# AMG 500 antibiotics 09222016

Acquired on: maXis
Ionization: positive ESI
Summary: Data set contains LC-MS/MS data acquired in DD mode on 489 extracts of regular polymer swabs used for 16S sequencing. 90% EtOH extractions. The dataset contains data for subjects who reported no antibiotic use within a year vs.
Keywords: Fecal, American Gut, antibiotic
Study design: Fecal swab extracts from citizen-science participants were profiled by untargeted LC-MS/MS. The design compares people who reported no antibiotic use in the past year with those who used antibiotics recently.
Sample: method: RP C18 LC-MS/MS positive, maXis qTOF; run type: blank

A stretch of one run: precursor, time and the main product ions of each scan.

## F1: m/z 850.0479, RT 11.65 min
strong (>30%): 807.9982
medium (5-30%): 245.9357 675.9814 809.0018 850.0419
weak (<5%): 185.9493 227.9267 243.9372 246.9192 247.9317 254.9659 299.2596 309.2852 317.9476 319.9400 339.9521 359.9427 368.3598 431.9448 451.9591 523.4705 543.9593

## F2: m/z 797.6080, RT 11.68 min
strong (>30%): 797.6135
medium (5-30%): 283.2625 285.2682 793.6558
weak (<5%): 87.0466 89.0571 175.1124 212.1390 229.0025 247.0210 255.2294 256.2353 269.0351 284.2640 316.0476 350.1049 562.1381 580.0984 605.6296 698.0230 707.5248 794.9999

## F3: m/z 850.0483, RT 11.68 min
strong (>30%): 807.9979
medium (5-30%): 245.9383 809.0014 850.0471
weak (<5%): 154.9956 175.9897 227.9267 232.9237 255.2332 266.9311 299.2559 317.9421 319.9402 329.9797 339.9366 523.4686 523.9481 524.4847 563.9758 635.9680 655.9769 675.9819

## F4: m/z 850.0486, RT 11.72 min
strong (>30%): 807.9984
medium (5-30%): 228.9141 245.9386 675.9829 809.0040 850.0496
weak (<5%): 177.1085 211.0981 227.9228 235.9758 243.9404 246.9189 248.9226 309.2888 319.9298 320.9206 523.4755 543.9554 563.9700 583.9900 655.9787 723.3441

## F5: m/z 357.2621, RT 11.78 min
strong (>30%): 357.2610
medium (5-30%): 77.0239 85.0997 86.1076 115.9636 119.0843 196.9673 221.1632 279.2263 312.8032 339.3073 351.9180 355.1062 355.1981 355.2480 355.2817
weak (<5%): 137.1289 147.0703 245.2253 334.2762 354.9884

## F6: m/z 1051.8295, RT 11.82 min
strong (>30%): 283.2639 311.2957
medium (5-30%): 284.2667 312.3000
weak (<5%): 285.2630 313.2989 415.3439 443.3716

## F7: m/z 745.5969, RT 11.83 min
strong (>30%): 745.5956
weak (<5%): 86.0946 133.0830 145.0990 184.0782 196.0990 199.1285 203.0311 210.1256 227.1971 309.2807 311.2853 363.2148 364.1280 463.3427 547.2300 607.4038 612.4315 686.7357 729.4993 738.9610 743.4395

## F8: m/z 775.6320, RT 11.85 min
strong (>30%): 227.2010 255.2334 283.2643 311.2930
medium (5-30%): 117.0943 184.0746 228.2010 256.2341 284.2688 312.2973 693.9963
weak (<5%): 85.1003 98.9838 341.3022 343.2866 403.3152 552.5166 694.9874 736.0415 771.9479 772.6675 773.5350

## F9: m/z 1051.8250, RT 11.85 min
strong (>30%): 283.2638 311.2950
medium (5-30%): 284.2686 312.3006
weak (<5%): 355.3226 415.3428 443.3785

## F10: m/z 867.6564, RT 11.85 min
strong (>30%): 867.6526
medium (5-30%): 255.2312 309.2755 310.2793 313.2765
weak (<5%): 144.0841 166.0645 247.1705 256.2349 257.2329 273.0361 276.1570 299.2628 307.2643 339.2877 376.1706 538.4960 672.8607 845.5983 863.6920 864.7109 865.5197

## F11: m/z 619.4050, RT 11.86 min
strong (>30%): 619.4012
weak (<5%): 81.0260 81.0694 98.9823 100.1174 156.1696 165.0525 186.0940 190.1031 215.0011 228.2017 243.1779 245.1309 282.1753 419.2260 420.2365 477.9909 544.2841 574.3495 578.4100 616.3945 617.5457

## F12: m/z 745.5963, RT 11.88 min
strong (>30%): 745.5961
weak (<5%): 109.0956 117.0896 161.1152 175.1361 195.0027 195.1397 221.1380 227.1716 255.2429 309.2918 310.2827 311.2951 315.2365 319.3131 359.2774 441.3087 472.8098 536.4842 545.3371 575.3926 743.7623

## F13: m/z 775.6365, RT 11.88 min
strong (>30%): 227.2019 255.2335 283.2634 311.2938
medium (5-30%): 184.0750 228.2079 256.2350 284.2663 312.2950 693.9908
weak (<5%): 166.9888 180.8690 257.2369 281.2462 300.2635 313.3061 394.2639 510.1071 736.0380 773.4884 773.5189 773.5967

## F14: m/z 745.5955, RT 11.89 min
strong (>30%): 745.5961
weak (<5%): 86.0964 95.0867 109.1023 159.1180 169.0419 175.1264 184.0780 227.0221 227.2025 228.2047 276.1520 309.2865 311.2878 331.1461 335.1282 391.1984 469.6617 485.2529 625.4724 728.3908 744.0161

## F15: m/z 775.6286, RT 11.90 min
strong (>30%): 227.2000 255.2321 283.2642 311.2947
medium (5-30%): 228.2032 256.2360 284.2684 693.9941
weak (<5%): 109.1035 171.1125 184.0766 185.9534 271.2298 285.2677 312.2895 339.2911 359.2797 460.1387 537.4094 616.8640 736.0281 771.4784

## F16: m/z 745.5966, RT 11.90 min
strong (>30%): 745.5938
weak (<5%): 87.0444 98.9826 99.0793 124.0789 133.0880 133.1008 145.0870 146.0913 153.0861 166.0916 177.1151 186.1240 247.2405 287.1427 310.2840 311.2919 505.3410 546.3608 701.3646 739.3601 743.5933

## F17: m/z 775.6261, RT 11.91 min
strong (>30%): 227.2013 255.2326 283.2636 311.2954
medium (5-30%): 184.0756 228.2041 256.2367 284.2650 693.9887
weak (<5%): 85.1030 89.0609 117.0904 155.0988 177.1118 191.1127 243.9426 312.2953 355.3243 694.9929 736.0294 773.6887 775.6328

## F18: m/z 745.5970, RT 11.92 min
strong (>30%): 745.5948
weak (<5%): 87.0468 89.0607 129.0754 135.1162 136.1172 184.0785 185.0824 204.9830 207.1227 289.2797 311.2954 313.2425 339.2777 375.1126 463.3431 548.4401 557.3896 606.5400 640.4030 675.8066 743.5349

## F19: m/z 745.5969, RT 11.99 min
strong (>30%): 745.5964
weak (<5%): 87.0784 97.0991 98.9884 99.8959 124.9996 188.1043 210.1215 254.1374 255.1624 265.1948 307.2754 312.2545 411.2716 450.8173 577.5603 579.2498 701.4927 707.9211 721.6834 741.5983 742.4641

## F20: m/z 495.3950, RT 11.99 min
strong (>30%): 98.9837
medium (5-30%): 99.1184 116.9953 267.1747 435.3699 457.3470 493.3437
weak (<5%): 80.9724 105.0680 133.0793 141.0700 141.9578 177.1628 255.2425 277.1530 332.8591 339.2839 355.0996 390.8006 435.7720 475.4419 492.4290

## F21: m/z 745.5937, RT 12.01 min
strong (>30%): 745.5947
weak (<5%): 109.0064 115.0743 117.0915 143.0885 177.1118 184.0666 190.0968 225.0386 291.2074 301.0565 310.2853 311.2624 334.0727 391.0684 411.2725 421.8019 465.3555 479.1666 554.3642 619.0413 742.5466

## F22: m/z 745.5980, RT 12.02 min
strong (>30%): 745.5963
weak (<5%): 89.0621 93.0683 117.0935 120.9030 166.0911 184.0734 184.1766 216.1734 231.9541 261.8706 283.2630 309.2846 310.2844 311.2907 399.3418 401.9314 411.2733 480.1631 506.2977 653.7820 741.5688

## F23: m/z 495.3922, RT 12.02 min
strong (>30%): 98.9842
medium (5-30%): 116.9947 267.1704 457.3401
weak (<5%): 85.0997 98.9125 99.0994 100.9885 101.0704 270.3177 419.8011 492.2816 493.1826 493.4481

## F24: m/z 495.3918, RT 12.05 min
strong (>30%): 98.9845
medium (5-30%): 116.9948 255.2350 457.3387
weak (<5%): 80.9727 85.1019 100.9897 267.1681 433.2617 435.3609 493.5517

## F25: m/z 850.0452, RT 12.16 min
strong (>30%): 807.9988
medium (5-30%): 245.9377 563.9697 675.9839 809.0051 850.0522
weak (<5%): 133.0891 233.9732 241.9433 243.9419 248.9177 284.2602 299.2617 299.9328 317.9419 451.9675 520.9711 523.4814 524.4767

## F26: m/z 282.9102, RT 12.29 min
strong (>30%): 224.8796 231.8992 259.8941
medium (5-30%): 108.9581 141.9803 144.9947 191.8774 202.1080 205.0037 205.1536 208.8843 220.8822 226.8973 227.8993 233.9092 234.9112 236.8822 247.2406 249.9083 251.1682 260.8954 279.9043

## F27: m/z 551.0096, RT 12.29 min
strong (>30%): 95.0103 115.9614 133.9711 151.9810 247.9328 527.0007 527.9940
medium (5-30%): 90.9471 117.9612 135.9694 156.9888 173.9956 186.9517 246.9265 321.9320 431.9524 433.9434 480.9893 481.9914 528.4963 537.0018 537.9934

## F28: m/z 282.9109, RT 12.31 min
strong (>30%): 208.8813 231.8981 249.9140 259.8926
medium (5-30%): 74.9361 129.9825 170.1044 179.1827 185.8657 210.8959 219.8672 226.9001 227.9061 228.8502 229.0773 232.9014 236.8851 239.2527 247.8967 258.8949 279.9122 281.0740

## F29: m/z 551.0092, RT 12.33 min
strong (>30%): 95.0120 115.9628 133.9700 471.9841 480.9906 526.9866 527.9924 528.9884 536.9991 537.9946
medium (5-30%): 151.9793 173.9916 246.9214 247.9295 424.9833 482.0013 527.4937 528.4880 529.4983 537.5013 538.4941 539.5023

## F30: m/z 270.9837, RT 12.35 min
strong (>30%): 133.9760 247.9663
medium (5-30%): 95.0865 109.1151 112.0825 115.9663 116.9769 117.9583 118.9665 132.9892 151.0915 152.9787 156.9926 159.0016 176.9701 180.9440 203.0227 229.9646 246.9768 249.9612 252.9726 265.9798

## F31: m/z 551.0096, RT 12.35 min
strong (>30%): 95.0093 115.9637 117.9607 133.9701 185.9498 247.9322 526.9926 527.9913 528.9966 536.9998 537.9986
medium (5-30%): 175.9934 245.9336 246.9219 250.9190 266.9290 321.9323 454.9229 471.9790 496.4867 528.4923 545.9479

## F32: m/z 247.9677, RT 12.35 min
strong (>30%): 124.0860
medium (5-30%): 88.0759 92.9026 118.9654 128.8717 131.9818 138.9610 148.0896 150.9879 165.1069 168.0701 181.9950 206.1369 212.9380 229.0995 229.9525 231.1351 245.8767

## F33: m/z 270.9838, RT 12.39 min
strong (>30%): 133.9745 247.9672
medium (5-30%): 85.1010 115.9636 116.9738 118.9661 123.1189 132.9856 134.9619 148.0854 152.9775 156.9948 209.0117 229.0134 229.9541 252.9659 265.9788 266.9214 266.9731 269.1352 269.2095 270.9821

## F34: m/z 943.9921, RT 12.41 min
strong (>30%): 943.9952
medium (5-30%): 129.0999 152.9965 179.0147 307.2670 308.8104 358.7010 490.2606 571.7488 582.6532 601.3799 677.1392 696.4472 705.1830 721.2183 731.4066 739.7448 763.7437 820.3887 827.9630 898.0546 903.2513

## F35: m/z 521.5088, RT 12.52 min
strong (>30%): 451.4927 498.4999 507.4989 508.0000
medium (5-30%): 121.1022 152.8939 248.9843 265.9411 287.7796 302.9495 337.9211 346.3198 354.8453 375.9101 380.8345 384.3321 442.4920 449.9807 452.9101 469.5430 509.0128 509.5051

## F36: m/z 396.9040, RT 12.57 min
strong (>30%): 256.8811 350.8698
medium (5-30%): 162.0111 164.8932 165.0238 175.9891 191.9928 216.8765 222.9088 228.8934 238.8703 254.8842 255.8923 278.9776 294.7621 298.9165 310.1694 312.9357 359.3651 373.8904 392.8820 394.2960

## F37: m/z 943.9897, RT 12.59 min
strong (>30%): 943.9810
medium (5-30%): 155.0099 163.0769 176.9690 217.0426 240.0327 264.8864 304.1453 333.9403 373.7213 386.3263 445.2974 496.6853 501.4063 505.1585 570.1569 623.3378 649.7288 705.6395 739.6812 749.7460 810.6765

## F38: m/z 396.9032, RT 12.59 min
strong (>30%): 228.8940 256.8852 350.8707
medium (5-30%): 135.1190 140.9836 176.9674 189.0484 192.8720 208.9821 212.8849 240.8723 244.8593 253.0752 278.8996 285.0798 311.3848 316.9218 330.1941 348.8750 352.8584 367.0095 375.0154

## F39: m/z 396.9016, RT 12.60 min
strong (>30%): 228.8882 254.8929 256.8864 350.8684
medium (5-30%): 123.1210 148.8750 151.9789 164.8710 175.0995 179.0241 193.1461 200.8964 204.8803 212.0341 212.9253 220.8616 225.0480 236.1183 248.9790 274.8986 349.8754 378.7920

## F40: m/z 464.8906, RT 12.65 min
strong (>30%): 230.8860 248.8966 324.8708 418.8580
medium (5-30%): 181.0302 212.8698 215.8812 226.9288 228.8886 253.8852 315.8782 319.7814 323.8671 325.8741 370.8689 392.3302 406.3161 412.8049 418.9196 419.8514 420.9005 441.7390

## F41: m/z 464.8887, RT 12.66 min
strong (>30%): 324.8727 342.8837 418.8558
medium (5-30%): 81.0694 159.9714 188.9196 228.8946 229.8961 230.8883 247.7818 248.8746 248.8973 277.8356 327.1607 327.1857 368.6992 375.2121 385.3173 396.4007 404.8740 416.8582 439.1877

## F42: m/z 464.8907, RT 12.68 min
strong (>30%): 230.8922 324.8766 418.8577
medium (5-30%): 92.9424 120.9773 240.9118 248.8987 266.9018 315.8222 326.8775 342.8816 347.8907 352.8602 375.2168 394.2403 394.8946 398.7153 398.7519 401.1578 402.2392 441.8734 462.8206

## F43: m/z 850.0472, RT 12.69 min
strong (>30%): 808.0029
medium (5-30%): 185.9470 236.9627 245.9366 319.9392 543.9605 675.9802 808.9873 850.0500
weak (<5%): 185.8860 225.9327 229.9200 232.9415 234.9702 250.9108 266.9320 337.1848 563.9703 676.9833 693.9909 807.6108 809.9904

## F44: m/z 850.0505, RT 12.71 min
strong (>30%): 807.9999
medium (5-30%): 245.9366 675.9836 809.0092 850.0518
weak (<5%): 85.0646 167.9654 212.9134 234.9646 246.9196 247.9263 299.9277 319.9397 321.9432 563.9598 583.9679 613.6953 655.9720 695.0011 696.1871 807.9072 810.0072

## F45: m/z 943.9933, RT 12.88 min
strong (>30%): 943.9927
medium (5-30%): 166.9687 222.0182 271.0732 277.8817 294.2440 336.3521 391.2015 401.7315 440.0054 480.9533 556.1917 559.7890 662.7928 705.8129 709.2564 711.1254 762.5196 773.0170 777.7280 904.7147 922.0038

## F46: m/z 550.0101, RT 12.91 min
strong (>30%): 115.9597 133.9700 526.9940
medium (5-30%): 113.9644 131.9732 134.9720 151.9814 152.9776 153.9881 185.9578 225.9823 246.9231 247.9320 440.4649 470.9831 475.8193 496.4734 526.5045 527.4976 527.9921 537.0010 538.5085

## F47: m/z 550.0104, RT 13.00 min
strong (>30%): 115.9597 133.9706 151.9816 526.9954
medium (5-30%): 95.0095 113.9631 131.9747 175.0004 202.9632 228.9083 229.9225 245.9371 247.9392 250.9196 321.9319 411.9346 431.5053 470.9871 471.9908 526.4974 527.4910 527.9854
